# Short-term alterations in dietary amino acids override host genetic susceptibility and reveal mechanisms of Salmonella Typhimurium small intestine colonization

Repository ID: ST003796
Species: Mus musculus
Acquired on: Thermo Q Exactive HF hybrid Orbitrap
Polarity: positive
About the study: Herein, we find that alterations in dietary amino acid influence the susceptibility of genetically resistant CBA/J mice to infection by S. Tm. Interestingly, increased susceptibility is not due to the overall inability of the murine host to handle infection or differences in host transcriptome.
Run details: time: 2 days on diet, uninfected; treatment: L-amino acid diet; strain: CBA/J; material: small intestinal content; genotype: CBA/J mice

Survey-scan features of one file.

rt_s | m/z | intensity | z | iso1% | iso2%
613 | 438.725 | 4.8e5 | 2 | 44 | -
614 | 331.147 | 1.5e6 | 1 | 15 | -
614 | 310.163 | 1.5e6 | - | - | -
614 | 595.325 | 1.6e6 | 2 | 67 | -
614 | 494.733 | 9.5e5 | 2 | 51 | -
614 | 497.769 | 6.5e5 | 2 | 62 | -
614 | 77.291 | 1.3e6 | - | - | -
614 | 252.163 | 5.6e5 | - | - | -
614 | 309.176 | 1.4e6 | 1 | 13 | -
614 | 639.306 | 6.6e5 | - | - | -
614 | 383.240 | 5.5e5 | 1 | 21 | -
615 | 74.096 | 3.3e6 | - | - | -
615 | 530.366 | 4.8e5 | - | - | -
615 | 332.193 | 1.7e6 | 1 | 16 | -
615 | 326.186 | 7.0e5 | - | - | -
615 | 393.721 | 6.9e5 | - | - | -
615 | 346.183 | 4.4e5 | - | - | -
616 | 350.192 | 1.7e6 | - | - | -
616 | 430.156 | 1.1e6 | - | - | -
616 | 430.755 | 8.1e5 | 2 | 40 | -
616 | 604.305 | 7.6e5 | 1 | 23 | -
616 | 206.127 | 6.4e5 | - | - | -
616 | 279.677 | 5.3e5 | 2 | 25 | -
616 | 287.177 | 4.3e5 | - | - | -
616 | 411.246 | 1.0e6 | 1 | 19 | -
617 | 310.163 | 8.4e5 | - | - | -
617 | 390.210 | 4.2e5 | 1 | 15 | -
617 | 432.198 | 4.1e5 | - | - | -
618 | 241.031 | 1.1e6 | - | - | -
618 | 363.187 | 5.5e5 | - | - | -
618 | 422.207 | 4.4e5 | - | - | -
618 | 376.219 | 7.4e5 | 1 | 17 | -
618 | 572.242 | 4.6e5 | 1 | 26 | -
619 | 319.161 | 1.0e6 | 1 | 12 | -
619 | 291.166 | 1.0e6 | 1 | 13 | -
619 | 308.182 | 3.1e6 | - | - | -
619 | 846.308 | 6.5e5 | 1 | 36 | -
619 | 402.282 | 6.2e5 | 1 | 21 | -
619 | 475.226 | 4.0e5 | 1 | 20 | -
619 | 151.035 | 1.9e6 | - | - | -
619 | 335.192 | 7.5e5 | 1 | 15 | -
619 | 388.292 | 4.0e5 | 1 | 20 | -
619 | 316.684 | 4.5e5 | 2 | 40 | -
620 | 169.046 | 7.0e5 | - | - | -
620 | 851.265 | 5.7e5 | 1 | 38 | -
621 | 114.004 | 2.9e6 | - | - | -
621 | 377.140 | 8.3e5 | - | - | -
622 | 123.040 | 3.5e6 | 1 | 5 | -
622 | 73.532 | 1.4e6 | - | - | -
622 | 150.051 | 4.1e5 | 1 | 14 | -
623 | 224.990 | 2.5e6 | 1 | 11 | 13
623 | 351.206 | 9.6e5 | 2 | 28 | -
623 | 296.943 | 8.2e5 | - | - | -
623 | 184.960 | 3.8e5 | - | - | -
623 | 182.962 | 1.3e6 | - | - | -
623 | 268.948 | 8.6e5 | - | - | -
623 | 132.014 | 7.4e5 | - | - | -
623 | 200.973 | 6.5e5 | - | - | -
623 | 382.928 | 5.2e5 | - | - | -
623 | 73.532 | 1.9e6 | - | - | -
623 | 355.980 | 1.3e6 | - | - | -
623 | 309.974 | 1.2e6 | 1 | 28 | 45
623 | 425.952 | 7.7e5 | - | - | -
623 | 115.004 | 6.9e5 | - | - | -
623 | 83.038 | 5.7e5 | - | - | -
624 | 94.045 | 2.7e6 | - | - | -
624 | 338.970 | 1.5e6 | 1 | 9 | 27
624 | 83.536 | 7.1e5 | - | - | -
624 | 357.977 | 5.2e5 | - | - | -
624 | 95.044 | 4.7e5 | - | - | -
624 | 270.945 | 3.8e5 | - | - | -
624 | 82.014 | 1.8e6 | - | - | -
624 | 445.115 | 1.0e6 | - | - | -
624 | 109.025 | 7.6e5 | - | - | -
624 | 380.993 | 5.3e5 | 1 | 30 | -
624 | 314.953 | 4.3e5 | - | - | -
624 | 412.920 | 4.0e5 | 1 | 40 | 31
624 | 423.955 | 1.4e6 | - | - | -
624 | 378.996 | 1.1e6 | - | - | -
624 | 283.026 | 1.0e6 | 1 | 25 | 31
624 | 192.062 | 9.6e5 | - | - | -
624 | 156.031 | 9.0e5 | 1 | 10 | -
624 | 410.923 | 7.9e5 | - | - | -
624 | 146.030 | 7.3e5 | - | - | -
624 | 173.041 | 3.9e5 | - | - | -
624 | 339.967 | 1.7e6 | - | - | -
624 | 424.955 | 7.4e5 | - | - | -
624 | 170.047 | 7.1e5 | 1 | 11 | -
624 | 379.997 | 4.9e5 | 1 | 14 | -
624 | 496.908 | 4.6e5 | - | - | -
625 | 171.043 | 8.7e5 | - | - | -
625 | 125.038 | 5.7e5 | - | - | -
625 | 356.980 | 5.0e5 | 1 | 14 | 25
625 | 83.038 | 5.1e5 | - | - | -
625 | 124.041 | 4.9e5 | - | - | -
626 | 332.137 | 3.8e5 | 1 | 32 | 23
626 | 315.688 | 4.7e5 | - | - | -
627 | 237.619 | 4.2e5 | 2 | 23 | -
627 | 291.677 | 3.8e5 | 2 | 24 | -
628 | 82.014 | 1.2e6 | - | - | -
